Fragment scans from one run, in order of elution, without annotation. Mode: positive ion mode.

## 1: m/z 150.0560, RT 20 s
<80.023, 0.06>
<82.037, 0.06>
<92.048, 0.02>
<93.006, 0.06>
<107.034, 0.03>
<107.067, 0.03>
<108.042, 0.04>
<109.048, 0.10>
<110.032, 0.44>
<110.061, 0.04>
<120.083, 0.03>
<122.060, 0.05>
<128.042, 0.03>
<133.048, 0.03>
<134.045, 0.03>
<135.028, 1.00>
<136.012, 0.05>
<136.035, 0.04>

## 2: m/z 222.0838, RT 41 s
<106.064, 0.05>
<110.067, 0.05>
<134.057, 1.00>
<135.060, 0.10>
<136.077, 0.05>
<137.053, 0.08>
<146.058, 0.06>
<149.071, 0.05>
<161.044, 0.05>
<178.078, 0.06>
<204.079, 0.08>
<220.133, 0.06>

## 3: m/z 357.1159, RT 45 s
<86.095, 0.11>
<95.046, 0.05>
<111.038, 0.04>
<117.033, 0.05>
<123.042, 0.56>
<124.046, 0.05>
<129.054, 0.04>
<135.042, 0.17>
<145.028, 0.07>
<163.037, 0.68>
<164.041, 0.05>
<165.053, 1.00>
<166.057, 0.05>
<178.070, 0.13>
<185.165, 0.05>
<229.119, 0.03>

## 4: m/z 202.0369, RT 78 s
<105.029, 0.05>
<108.011, 0.05>
<116.140, 0.04>
<123.043, 1.00>
<124.046, 0.13>
<130.978, 0.06>
<160.988, 0.48>
<165.990, 0.05>
<167.000, 0.04>
<175.000, 0.05>
<179.001, 0.16>
<184.988, 0.22>
<190.999, 0.05>
<197.014, 0.08>

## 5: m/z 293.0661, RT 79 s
<123.042, 1.00>
<124.046, 0.06>
<136.073, 0.04>
<137.057, 0.06>
<160.025, 0.05>
<160.989, 0.18>
<165.053, 0.12>
<179.000, 0.10>
<181.030, 0.05>
<184.989, 0.12>
<188.069, 0.06>
<197.011, 0.05>
<203.000, 0.50>
<204.003, 0.07>
<221.010, 0.45>
<222.014, 0.06>
<239.021, 0.37>
<257.031, 0.13>

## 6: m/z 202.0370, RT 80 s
<91.051, 0.03>
<105.030, 0.05>
<119.045, 0.03>
<123.042, 1.00>
<124.046, 0.06>
<130.980, 0.03>
<132.993, 0.03>
<137.060, 0.03>
<148.989, 0.04>
<151.005, 0.04>
<156.995, 0.03>
<160.989, 0.35>
<161.993, 0.04>
<175.004, 0.09>
<179.001, 0.23>
<184.989, 0.21>
<193.014, 0.05>
<197.010, 0.11>

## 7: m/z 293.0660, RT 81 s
<123.042, 1.00>
<124.045, 0.07>
<137.058, 0.08>
<160.989, 0.19>
<165.052, 0.12>
<172.024, 0.05>
<179.000, 0.10>
<181.030, 0.04>
<184.990, 0.06>
<197.012, 0.04>
<202.038, 0.04>
<203.000, 0.43>
<204.005, 0.04>
<221.010, 0.40>
<222.015, 0.05>
<239.020, 0.30>
<240.023, 0.04>
<257.032, 0.14>

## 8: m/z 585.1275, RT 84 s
<123.042, 0.03>
<165.053, 0.04>
<202.998, 0.16>
<221.010, 1.00>
<222.015, 0.13>
<227.029, 0.03>
<230.019, 0.03>
<239.021, 0.90>
<240.024, 0.07>
<257.031, 0.51>
<258.033, 0.06>
<275.042, 0.05>
<385.057, 0.04>
<403.068, 0.70>
<404.071, 0.14>
<405.072, 0.04>
<421.079, 0.19>
<422.085, 0.04>

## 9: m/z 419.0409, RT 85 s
<123.042, 0.66>
<124.044, 0.10>
<147.041, 0.25>
<193.965, 0.12>
<194.971, 0.15>
<208.950, 0.15>
<218.973, 0.13>
<221.010, 0.15>
<236.983, 0.59>
<239.023, 0.13>
<250.963, 1.00>
<254.993, 0.36>
<339.999, 0.15>
<341.010, 0.46>
<359.015, 0.16>
<365.010, 0.16>
<383.020, 0.48>
<419.042, 0.28>

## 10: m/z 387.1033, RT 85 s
<123.042, 0.42>
<124.045, 0.09>
<165.053, 0.12>
<166.055, 0.03>
<178.999, 0.04>
<181.031, 0.03>
<193.031, 0.03>
<202.037, 0.08>
<203.001, 0.17>
<203.030, 0.11>
<205.045, 1.00>
<206.046, 0.06>
<211.039, 0.04>
<221.010, 0.32>
<222.013, 0.07>
<239.020, 0.21>
<257.031, 0.08>
<269.038, 0.04>

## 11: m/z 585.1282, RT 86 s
<123.041, 0.03>
<202.999, 0.18>
<221.011, 1.00>
<222.014, 0.11>
<227.027, 0.05>
<230.015, 0.03>
<239.021, 0.99>
<240.024, 0.10>
<257.032, 0.39>
<258.035, 0.04>
<275.041, 0.04>
<312.043, 0.07>
<403.069, 0.78>
<404.072, 0.13>
<405.073, 0.06>
<421.079, 0.20>
<422.080, 0.03>
<558.007, 0.02>

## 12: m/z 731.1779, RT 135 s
<539.122, 0.08>
<557.123, 0.07>
<667.167, 0.07>
<669.192, 0.04>
<685.168, 0.09>
<686.182, 0.07>
<695.165, 0.07>
<696.175, 0.04>
<713.174, 0.30>
<714.176, 0.16>
<729.166, 0.11>
<731.179, 1.00>

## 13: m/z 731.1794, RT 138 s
<511.122, 0.03>
<539.115, 0.07>
<557.125, 0.11>
<558.132, 0.03>
<559.137, 0.03>
<651.164, 0.02>
<667.166, 0.03>
<685.175, 0.11>
<686.172, 0.03>
<695.158, 0.09>
<696.166, 0.03>
<711.153, 0.03>
<713.171, 0.21>
<714.170, 0.07>
<715.172, 0.03>
<729.162, 0.05>
<731.180, 1.00>

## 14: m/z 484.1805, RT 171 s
<86.095, 0.08>
<122.069, 0.65>
<130.040, 0.14>
<163.036, 0.11>
<168.064, 0.10>
<173.126, 0.10>
<176.032, 0.08>
<201.122, 0.10>
<221.100, 0.20>
<222.106, 0.08>
<271.087, 0.08>
<289.059, 0.08>
<295.068, 0.16>
<297.074, 0.13>
<327.095, 0.23>
<443.158, 0.08>
<482.174, 0.09>
<484.180, 1.00>

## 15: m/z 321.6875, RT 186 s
<86.093, 0.06>
<107.046, 0.05>
<112.085, 0.05>
<122.059, 0.04>
<124.072, 0.31>
<124.987, 0.05>
<125.078, 0.05>
<130.062, 0.06>
<131.045, 0.04>
<136.074, 0.43>
<144.081, 0.05>
<164.068, 1.00>
<165.072, 0.10>
<170.061, 0.05>
<182.079, 0.14>
<186.090, 0.07>
<188.067, 0.10>
<233.074, 0.05>

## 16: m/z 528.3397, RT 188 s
<70.060, 0.12>
<86.094, 0.13>
<129.101, 0.15>
<137.057, 0.08>
<163.036, 0.14>
<185.162, 0.57>
<201.123, 0.09>
<203.101, 1.00>
<204.105, 0.11>
<213.158, 0.45>
<281.044, 0.10>
<297.034, 0.08>
<322.112, 0.08>
<341.063, 0.11>
<525.140, 0.10>
<525.196, 0.08>
<526.192, 0.10>
<526.237, 0.10>

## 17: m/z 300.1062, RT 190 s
<120.042, 0.39>
<121.046, 0.03>
<132.042, 0.12>
<134.059, 0.14>
<138.053, 0.04>
<144.043, 0.03>
<146.057, 0.13>
<148.037, 1.00>
<149.039, 0.08>
<152.069, 0.04>
<158.058, 0.04>
<162.054, 0.09>
<170.058, 0.12>
<176.033, 0.30>
<177.036, 0.02>
<186.052, 0.12>
<194.042, 0.08>
<204.064, 0.03>

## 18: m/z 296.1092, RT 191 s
<99.043, 0.05>
<109.072, 0.07>
<116.046, 0.05>
<120.042, 0.43>
<132.043, 0.16>
<134.059, 0.09>
<137.069, 0.20>
<138.054, 0.05>
<146.058, 0.18>
<148.037, 1.00>
<152.068, 0.05>
<158.055, 0.13>
<162.055, 0.07>
<165.064, 0.06>
<170.058, 0.06>
<176.032, 0.28>
<194.042, 0.10>
<253.046, 0.07>

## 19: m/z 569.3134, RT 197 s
<91.051, 0.02>
<120.078, 0.03>
<129.099, 0.02>
<147.046, 0.03>
<163.039, 0.03>
<175.035, 0.02>
<229.155, 0.02>
<347.185, 0.04>
<361.106, 0.02>
<531.220, 0.15>
<532.224, 0.03>
<536.186, 0.03>
<553.190, 0.02>
<566.202, 0.02>
<567.157, 0.03>
<567.197, 0.05>
<567.301, 0.02>
<569.315, 1.00>

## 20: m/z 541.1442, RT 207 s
<136.073, 0.02>
<163.039, 0.04>
<249.063, 0.14>
<250.065, 0.03>
<305.090, 0.18>
<306.094, 0.06>
<328.080, 0.02>
<333.086, 0.43>
<334.086, 0.10>
<350.092, 0.02>
<363.099, 0.05>
<364.102, 0.03>
<365.068, 0.03>
<365.111, 1.00>
<366.114, 0.28>
<538.169, 0.02>
<538.277, 0.03>
<541.145, 0.06>

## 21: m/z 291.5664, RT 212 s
<115.051, 0.25>
<117.067, 0.09>
<132.057, 0.06>
<137.057, 0.05>
<143.047, 0.19>
<147.079, 0.06>
<160.050, 0.13>
<161.053, 0.08>
<171.042, 0.27>
<172.051, 0.05>
<175.072, 0.19>
<188.044, 0.09>
<189.043, 0.05>
<203.069, 1.00>
<204.073, 0.11>
<211.030, 0.05>
<258.035, 0.07>
<274.145, 0.05>

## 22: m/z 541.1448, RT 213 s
<249.065, 0.15>
<250.068, 0.04>
<305.091, 0.20>
<306.092, 0.04>
<333.086, 0.34>
<334.088, 0.08>
<335.091, 0.01>
<363.096, 0.04>
<364.103, 0.01>
<365.111, 1.00>
<366.115, 0.25>
<367.117, 0.04>
<407.123, 0.01>
<541.143, 0.03>

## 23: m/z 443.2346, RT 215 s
<86.096, 0.17>
<95.046, 0.14>
<120.078, 0.19>
<136.074, 0.25>
<163.036, 0.17>
<178.080, 0.11>
<188.072, 0.11>
<214.104, 0.12>
<244.092, 0.15>
<255.062, 0.57>
<256.071, 0.11>
<266.083, 0.11>
<361.176, 0.13>
<393.207, 0.13>
<424.172, 0.12>
<440.224, 0.12>
<440.730, 0.21>
<443.235, 1.00>

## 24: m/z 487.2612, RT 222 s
<120.078, 0.05>
<138.089, 0.05>
<142.935, 0.06>
<163.036, 0.07>
<166.086, 0.06>
<177.053, 0.08>
<188.068, 0.06>
<229.154, 0.12>
<313.069, 0.10>
<349.174, 0.07>
<379.104, 0.04>
<437.236, 0.05>
<484.202, 0.08>
<484.259, 0.11>
<484.749, 0.05>
<485.205, 0.05>
<485.241, 0.08>
<487.259, 1.00>

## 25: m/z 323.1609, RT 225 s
<82.064, 0.16>
<83.070, 0.05>
<91.052, 0.07>
<103.053, 0.17>
<119.046, 0.05>
<122.094, 0.04>
<131.047, 0.44>
<132.079, 0.05>
<150.089, 0.15>
<168.100, 1.00>
<169.103, 0.07>
<182.116, 0.82>
<183.121, 0.06>
<186.110, 0.32>
<187.112, 0.07>
<200.125, 0.04>
<316.154, 0.09>
<323.163, 0.04>

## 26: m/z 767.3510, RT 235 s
<159.087, 0.02>
<163.037, 0.05>
<486.256, 0.02>
<519.198, 1.00>
<520.200, 0.28>
<521.199, 0.07>
<642.269, 0.11>
<643.273, 0.05>
<644.268, 0.02>
<645.282, 0.02>
<749.333, 0.02>
<764.313, 0.02>
<765.231, 0.03>
<765.330, 0.10>
<767.350, 0.58>

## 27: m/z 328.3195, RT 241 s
<91.055, 0.08>
<98.971, 0.06>
<99.020, 0.05>
<109.099, 0.06>
<117.068, 0.05>
<120.082, 0.05>
<127.048, 0.24>
<140.050, 0.31>
<147.042, 0.07>
<158.994, 0.07>
<168.102, 0.06>
<172.167, 0.19>
<182.116, 0.18>
<214.116, 0.09>
<232.135, 0.15>
<250.156, 0.13>
<326.302, 0.07>
<328.318, 1.00>

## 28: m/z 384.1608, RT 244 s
<130.064, 0.12>
<137.059, 0.62>
<146.058, 0.81>
<158.992, 0.19>
<159.090, 0.19>
<175.038, 0.16>
<177.047, 0.12>
<182.992, 0.13>
<188.067, 1.00>
<201.004, 0.17>
<201.042, 0.13>
<211.074, 0.12>
<219.012, 0.17>
<261.023, 0.19>
<323.082, 0.16>
<327.110, 0.13>
<341.136, 0.23>
<355.110, 0.20>

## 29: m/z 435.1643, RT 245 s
<169.062, 0.01>
<180.098, 0.02>
<187.026, 0.01>
<197.057, 0.04>
<215.025, 0.03>
<217.020, 0.01>
<232.028, 0.02>
<247.050, 1.00>
<248.055, 0.14>
<249.048, 0.27>
<250.049, 0.03>

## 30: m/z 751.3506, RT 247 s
<127.036, 0.01>
<171.009, 0.01>
<247.116, 0.01>
<306.079, 0.02>
<312.164, 0.01>
<431.152, 0.01>
<449.160, 0.01>
<458.072, 0.03>
<459.075, 0.01>
<460.066, 0.01>
<498.196, 0.01>
<578.155, 0.01>
<579.165, 0.01>
<589.293, 0.01>
<749.165, 0.43>
<751.350, 1.00>

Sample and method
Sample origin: Homo sapiens
Mass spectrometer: maXis
Preparation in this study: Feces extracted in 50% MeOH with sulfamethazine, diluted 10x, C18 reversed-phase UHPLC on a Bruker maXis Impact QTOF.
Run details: extract: 50% methanol; clinical group: HIV infection with opioid and methamphetamine addiction; treatment: no buffer; method: C18 RP-UHPLC, Bruker maXis Impact; material: feces
Project: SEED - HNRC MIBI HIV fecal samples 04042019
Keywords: CMI, SEED, HIV, fecal, Human
